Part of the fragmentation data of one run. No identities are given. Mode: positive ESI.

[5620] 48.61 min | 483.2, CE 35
m/z  Rel. Int.
441.8  1000
321.1  622
440.8  342
259.0  194
442.9  149
455.1  143
459.5  113
202.9  110
465.1  105
322.1  104
303.1  70
439.8  67
458.9  64
259.4  54

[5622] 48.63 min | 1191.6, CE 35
m/z  Rel. Int.
1045.0  1000
423.2  397
581.2  333
1168.3  187
441.2  149
405.3  128
706.7  127
864.8  115
405.0  109
689.0  104
1171.6  103
1171.2  94
671.1  90
829.1  83

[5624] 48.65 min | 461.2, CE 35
m/z  Rel. Int.
443.0  1000
281.0  418
439.6  94
372.6  91
424.9  90
443.8  89
419.0  82
442.3  77
444.9  77
343.0  69
451.1  68
434.6  67
446.0  65
298.8  65

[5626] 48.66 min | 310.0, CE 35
m/z  Rel. Int.
281.9  1000
246.0  611
267.8  544
243.9  312
203.8  237
245.0  214
247.0  194
281.0  153
201.8  135
282.9  117
209.1  110
176.9  90
268.9  80
266.9  75

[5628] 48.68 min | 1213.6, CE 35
m/z  Rel. Int.
1169.4  1000
1170.5  579
507.0  217
1171.4  203
729.3  162
1035.3  102
685.3  100
730.3  59
1036.4  50
445.0  44
1175.3  39
508.0  37
686.4  36
1036.2  32

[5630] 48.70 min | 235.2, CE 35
m/z  Rel. Int.
86.0  1000
86.9  41
195.0  12

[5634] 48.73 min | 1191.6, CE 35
m/z  Rel. Int.
1044.9  1000
423.2  676
581.2  499
405.2  217
441.3  216
706.9  211
707.1  164
599.2  150
706.6  139
864.8  129
688.8  118
671.2  115
829.4  115
829.2  105

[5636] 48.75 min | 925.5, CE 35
m/z  Rel. Int.
779.0  1000
581.3  674
599.0  594
909.6  524
423.2  512
581.0  488
598.7  422
906.9  243
906.1  182
762.9  170
587.0  161
907.2  145
567.1  143
793.8  138

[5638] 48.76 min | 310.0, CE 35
m/z  Rel. Int.
281.9  1000
246.0  602
267.9  497
243.9  310
203.9  198
244.9  177
246.9  155
201.8  139
281.0  124
282.9  110
176.9  77
266.9  71
208.9  69
268.9  53

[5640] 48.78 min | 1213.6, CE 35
m/z  Rel. Int.
1169.4  1000
1170.4  596
1170.6  591
507.1  306
729.3  207
1171.5  152
1171.3  149
685.3  137
1171.1  120
730.3  99
445.0  63
1194.0  56
508.0  51
686.5  51

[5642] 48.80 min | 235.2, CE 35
m/z  Rel. Int.
85.9  1000
86.9  51

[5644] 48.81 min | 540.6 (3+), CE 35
m/z  Rel. Int.
736.3  1000
736.7  643
737.2  245
491.1  159
491.4  130
509.4  104
509.6  96
525.7  86
525.5  71
679.7  61
491.9  55
497.6  47
515.0  42
510.0  41

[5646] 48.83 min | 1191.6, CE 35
m/z  Rel. Int.
1044.9  1000
423.2  454
581.1  398
706.8  223
1167.6  207
441.1  147
598.9  132
671.2  130
599.2  127
847.1  122
405.1  119
671.0  115
864.9  114
864.6  113

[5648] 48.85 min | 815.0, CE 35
m/z  Rel. Int.
439.9  1000
437.9  818
483.0  325
345.9  182
441.9  161
343.9  161
355.1  159
438.8  149
531.8  122
440.9  108
533.8  104
457.2  91
619.0  88
241.9  84

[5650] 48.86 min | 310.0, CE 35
m/z  Rel. Int.
281.9  1000
245.9  745
267.8  610
244.0  307
244.9  249
203.8  243
246.9  226
282.9  137
280.9  137
201.8  120
176.9  114
268.8  104
209.0  100
266.7  93

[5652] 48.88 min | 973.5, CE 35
m/z  Rel. Int.
956.4  1000
827.0  613
455.2  512
437.3  431
894.2  355
472.9  347
954.9  345
954.0  284
646.9  273
914.0  264
810.9  259
646.6  253
777.8  231
629.2  230

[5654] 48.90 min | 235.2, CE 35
m/z  Rel. Int.
85.9  1000
86.9  54
194.9  16

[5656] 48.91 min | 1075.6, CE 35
m/z  Rel. Int.
929.0  1000
1057.1  729
423.2  604
581.1  509
441.2  473
1058.4  438
599.2  411
748.8  326
581.3  319
1057.8  309
1058.0  305
998.3  286
748.6  262
422.9  252

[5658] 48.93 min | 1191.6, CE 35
m/z  Rel. Int.
1044.9  1000
810.3  664
581.3  650
423.3  460
1155.5  407
1045.3  403
1044.5  370
1045.8  303
829.3  302
792.1  299
864.7  299
1176.5  295
810.9  289
1150.6  286

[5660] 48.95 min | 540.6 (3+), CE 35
m/z  Rel. Int.
736.3  1000
736.7  619
737.2  342
491.4  156
491.2  142
509.6  118
525.5  112
497.6  107
510.2  46
737.8  45
679.7  44
526.2  40
680.1  36
498.7  33

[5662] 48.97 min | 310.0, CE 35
m/z  Rel. Int.
281.9  1000
245.9  720
267.8  702
243.9  337
203.9  243
244.9  243
246.9  216
201.9  177
282.9  157
281.0  151
209.0  138
176.9  120
266.9  105
208.0  72

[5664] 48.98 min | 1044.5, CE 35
m/z  Rel. Int.
736.1  1000
898.0  645
560.3  335
560.1  309
928.4  269
1026.1  150
718.0  140
921.1  124
997.3  117
1008.2  117
711.1  112
911.2  105
1016.0  96
1018.3  95

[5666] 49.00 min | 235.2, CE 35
m/z  Rel. Int.
85.9  1000
87.0  60
194.8  15

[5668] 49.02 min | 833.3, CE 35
m/z  Rel. Int.
636.1  1000
636.3  991
815.1  979
803.2  921
637.2  875
813.3  530
804.1  507
816.1  480
423.0  430
605.2  401
423.2  400
604.9  380
797.2  365
797.0  363

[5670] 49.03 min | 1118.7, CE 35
m/z  Rel. Int.
1073.3  1000
1074.3  381
1099.0  367
1099.2  340
941.4  248
1100.4  200
1099.4  198
1101.1  198
1101.3  195
957.2  178
1072.7  175
1075.4  166
1075.1  163
1076.3  143

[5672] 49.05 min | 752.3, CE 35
m/z  Rel. Int.
558.8  1000
734.7  551
310.9  542
540.8  429
716.8  263
505.0  161
699.0  125
479.0  119
698.7  117
709.3  113
523.1  111
293.1  109
522.8  103
575.1  98

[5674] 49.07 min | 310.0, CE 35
m/z  Rel. Int.
281.9  1000
267.8  608
246.0  598
243.9  269
245.0  250
203.9  226
247.0  176
201.9  110
282.9  104
281.0  104
268.9  88
266.8  72
176.8  71
208.9  68

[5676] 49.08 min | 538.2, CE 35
m/z  Rel. Int.
484.9  1000
297.0  532
339.0  463
502.9  446
520.8  371
315.0  327
381.0  293
485.9  219
466.9  187
503.8  108
298.0  84
522.0  83
382.0  77
340.0  60

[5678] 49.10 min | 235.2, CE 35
m/z  Rel. Int.
85.9  1000
86.9  52
195.0  10

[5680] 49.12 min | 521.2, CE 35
m/z  Rel. Int.
484.9  1000
502.9  500
339.0  473
297.0  404
381.1  276
314.9  168
466.8  166
272.0  160
467.1  127
484.3  96
363.1  78
502.1  77
399.0  60
504.0  56

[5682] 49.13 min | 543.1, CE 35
m/z  Rel. Int.
499.0  1000
500.1  266
457.1  103
271.0  63
481.1  58
524.1  46
226.9  36
458.1  33
294.9  30
510.7  24
525.1  18
482.0  13
526.1  12
439.0  12

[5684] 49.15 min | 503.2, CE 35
m/z  Rel. Int.
484.9  1000
297.0  517
381.1  295
467.1  206
339.0  190
466.9  186
285.1  182
440.9  167
363.1  117
338.7  78
367.1  76
393.1  76
399.1  66
423.0  63

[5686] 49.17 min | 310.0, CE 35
m/z  Rel. Int.
281.9  1000
246.0  600
267.9  591
244.0  349
245.0  220
203.9  177
246.9  172
282.9  148
281.0  142
201.9  115
209.0  84
207.9  77
176.9  71
268.8  67

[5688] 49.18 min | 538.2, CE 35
m/z  Rel. Int.
484.9  1000
502.9  475
297.0  468
339.0  421
315.0  363
486.0  335
520.8  321
381.1  292
466.9  254
504.0  141
298.0  140
382.1  104
521.7  100
340.1  87

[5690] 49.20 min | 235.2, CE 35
m/z  Rel. Int.
86.0  1000
87.0  49
194.9  11

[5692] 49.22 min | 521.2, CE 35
m/z  Rel. Int.
484.9  1000
502.9  458
296.9  427
339.0  358
381.0  244
315.0  222
466.9  157
272.0  119
363.1  112
474.2  53
504.7  35
503.9  34
399.2  33
282.0  30

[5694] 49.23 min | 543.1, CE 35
m/z  Rel. Int.
499.1  1000
500.0  228
457.1  91
271.0  51
481.0  43
458.0  26
295.0  25
482.1  20
227.0  19
524.0  13

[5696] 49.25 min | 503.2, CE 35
m/z  Rel. Int.
484.9  1000
297.0  513
381.1  436
466.9  310
441.0  216
440.8  209
339.0  160
285.0  136
363.0  134
416.0  94
398.8  87
448.9  85
367.1  72
486.0  69

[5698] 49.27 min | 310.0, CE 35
m/z  Rel. Int.
281.9  1000
246.0  761
267.8  737
244.0  373
203.9  232
247.0  219
245.0  212
280.9  135
201.9  125
282.9  101
176.9  98
208.9  95
266.9  88
268.9  71

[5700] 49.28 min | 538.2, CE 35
m/z  Rel. Int.
485.0  1000
297.0  533
502.9  364
339.0  344
520.8  312
315.0  280
486.0  239
381.1  235
466.9  226
485.7  206
504.0  111
298.0  81
520.2  73
340.0  69

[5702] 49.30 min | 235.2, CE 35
m/z  Rel. Int.
86.0  1000
86.9  55

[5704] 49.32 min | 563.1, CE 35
m/z  Rel. Int.
315.1  1000
316.1  186
476.9  62
474.8  48
474.1  34
475.1  20
477.8  19
550.1  15
475.4  11
545.0  11
474.5  11
475.8  11
518.9  11

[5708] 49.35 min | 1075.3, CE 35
m/z  Rel. Int.
1056.0  1000
1057.0  965
892.3  667
1044.7  631
803.6  630
1055.3  625
1037.1  571
1026.7  552
891.3  546
891.0  543
1027.2  535
1027.0  534
1029.0  526
980.3  526

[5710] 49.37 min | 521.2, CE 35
m/z  Rel. Int.
484.9  1000
297.0  494
339.0  366
381.1  353
502.9  333
315.0  234
467.0  174
272.0  91
363.1  91
448.9  52
502.2  52
502.0  50
440.9  49
501.8  47

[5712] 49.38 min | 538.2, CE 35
m/z  Rel. Int.
484.9  1000
520.8  826
297.0  510
339.1  440
502.9  372
381.1  339
315.0  300
466.9  298
485.9  257
521.8  142
340.0  106
298.0  104
382.0  100
503.9  93

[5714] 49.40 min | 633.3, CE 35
m/z  Rel. Int.
601.1  1000
510.1  775
602.1  312
511.1  199
460.1  97
478.1  68
287.0  46
461.2  32
599.0  25
479.0  25
498.0  21
583.2  17
600.0  17
489.9  15

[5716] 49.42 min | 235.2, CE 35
m/z  Rel. Int.
86.0  1000
87.0  66
194.9  18

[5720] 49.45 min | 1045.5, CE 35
m/z  Rel. Int.
718.8  1000
898.9  976
597.2  891
597.0  793
543.2  606
439.1  564
597.4  526
543.0  491
525.0  486
421.0  476
421.3  442
439.3  435
423.3  362
706.8  337

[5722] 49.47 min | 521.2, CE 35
m/z  Rel. Int.
484.9  1000
297.0  427
339.0  363
381.0  352
502.9  224
315.0  211
466.9  130
363.0  89
272.0  42
273.1  35
399.0  26
486.0  26
281.9  22
473.1  19

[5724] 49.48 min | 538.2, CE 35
m/z  Rel. Int.
484.9  1000
520.8  586
297.0  539
339.0  334
502.8  329
315.0  289
467.0  228
381.0  225
486.0  195
521.8  106
297.9  91
382.1  88
340.1  87
503.8  74

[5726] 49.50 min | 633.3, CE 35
m/z  Rel. Int.
601.1  1000
510.1  673
602.1  342
511.1  202
460.1  108
478.1  51
461.2  44
287.0  28
599.1  22
479.1  20
479.3  13
337.1  13
615.2  13
367.0  12

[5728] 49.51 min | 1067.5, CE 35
m/z  Rel. Int.
1023.4  1000
1024.3  464
507.1  415
1025.4  86
331.1  71
507.9  57
508.1  55
445.1  42
415.2  37
922.3  31
963.4  31
426.9  31
445.3  30
992.8  29

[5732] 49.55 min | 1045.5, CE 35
m/z  Rel. Int.
898.9  1000
597.2  804
718.8  513
439.1  452
421.3  389
525.1  303
543.0  251
706.9  201
736.8  191
579.1  156
701.2  131
457.1  103
882.9  92
864.9  81

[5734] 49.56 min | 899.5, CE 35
m/z  Rel. Int.
597.1  1000
439.1  567
421.2  485
718.6  388
719.0  329
525.1  324
701.1  217
579.3  193
543.0  154
403.2  121
381.2  100
683.0  95
598.2  93
683.3  89

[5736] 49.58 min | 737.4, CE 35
m/z  Rel. Int.
679.6  1000
597.2  922
718.9  606
637.3  521
560.3  502
665.5  478
560.1  445
718.6  441
719.9  407
718.3  341
709.0  320
438.9  315
421.7  312
666.0  310

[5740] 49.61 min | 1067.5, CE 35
m/z  Rel. Int.
1023.4  1000
1024.4  558
507.0  297
445.1  67
1017.0  63
1025.3  61
1025.6  59
489.0  57
508.1  51
963.3  39
331.0  38
992.1  32
415.0  30
507.9  30

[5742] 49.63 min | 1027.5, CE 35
m/z  Rel. Int.
923.3  1000
421.3  301
615.3  291
597.1  170
924.3  151
579.4  117
579.2  115
930.7  111
439.1  104
403.1  96
579.0  93
616.5  89
983.3  70
585.3  67

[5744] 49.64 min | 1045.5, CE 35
m/z  Rel. Int.
899.0  1000
597.2  581
439.1  432
718.9  381
421.3  285
718.5  262
525.1  207
701.1  153
457.1  145
579.3  139
543.2  134
706.8  128
707.0  120
542.9  118

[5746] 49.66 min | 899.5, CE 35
m/z  Rel. Int.
597.2  1000
439.1  722
421.2  646
525.1  390
718.8  203
701.0  185
701.2  176
579.2  170
598.1  154
440.2  149
543.1  141
422.2  105
381.2  104
403.2  91

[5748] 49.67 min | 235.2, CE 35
m/z  Rel. Int.
85.9  1000
86.9  52

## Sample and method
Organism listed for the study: Lotus japonicus
Acquired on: LTQ-FT (Thermo Fisher Scientific)
Run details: tissue: stem; organism: Lotus japonicus; ecotype: B-129
Study: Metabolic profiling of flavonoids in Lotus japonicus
